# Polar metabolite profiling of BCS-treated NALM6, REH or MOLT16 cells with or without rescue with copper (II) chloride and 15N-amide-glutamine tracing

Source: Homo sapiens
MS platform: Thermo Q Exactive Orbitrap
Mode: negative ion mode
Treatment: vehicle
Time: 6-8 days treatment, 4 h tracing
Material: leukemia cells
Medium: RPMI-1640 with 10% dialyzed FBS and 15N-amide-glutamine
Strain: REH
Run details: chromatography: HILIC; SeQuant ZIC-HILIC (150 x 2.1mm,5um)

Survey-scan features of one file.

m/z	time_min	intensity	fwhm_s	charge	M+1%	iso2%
249.062	7.57	3.9e5	10	1	12	-
593.960	7.57	3.8e5	4	1	22	4
363.038	7.57	3.8e5	10	1	29	74
319.988	7.57	3.6e5	10	1	17	-
303.037	7.57	3.6e5	10	-	-	-
287.059	7.57	3.5e5	12	-	-	-
487.095	7.57	3.5e5	9	1	16	-
293.176	7.57	3.2e5	3	1	17	-
245.040	7.57	3.2e5	6	-	-	-
152.037	7.57	2.8e5	24	-	-	-
335.063	7.57	2.8e5	11	-	-	-
283.265	7.57	2.6e5	9	-	-	-
242.177	7.57	2.5e5	10	1	7	-
164.990	7.57	2.3e5	12	-	-	-
410.961	7.57	2.3e5	10	1	6	-
183.031	7.57	2.2e5	9	-	-	-
273.977	7.57	2.0e5	3	-	-	-
493.065	7.57	2.0e5	4	-	-	-
245.016	7.57	2.0e5	3	-	-	-
469.084	7.57	2.0e5	9	-	-	-
286.920	7.57	1.8e5	10	-	-	-
154.982	7.57	1.8e5	12	-	-	-
123.017	7.57	1.8e5	9	-	-	-
125.026	7.57	1.7e5	12	-	-	-
608.975	7.57	1.7e5	3	-	-	-
394.931	7.57	1.7e5	4	-	-	-
398.968	7.57	1.6e5	3	-	-	-
307.068	7.57	1.6e5	11	-	-	-
361.023	7.57	1.6e5	6	-	-	-
71.014	7.59	4.0e5	7	-	-	-
453.090	7.61	3.6e5	12	1	19	-
213.983	7.62	7.4e5	30	-	-	-
167.006	7.62	3.1e5	27	-	-	-
138.021	7.64	2.5e6	12	1	7	-
124.000	7.64	7.2e5	12	-	-	-
189.023	7.64	6.9e5	10	-	-	-
531.118	7.64	3.4e5	8	1	17	-
121.001	7.64	2.7e5	10	-	-	-
215.021	7.64	2.6e5	12	-	-	-
131.017	7.64	2.4e5	10	-	-	-
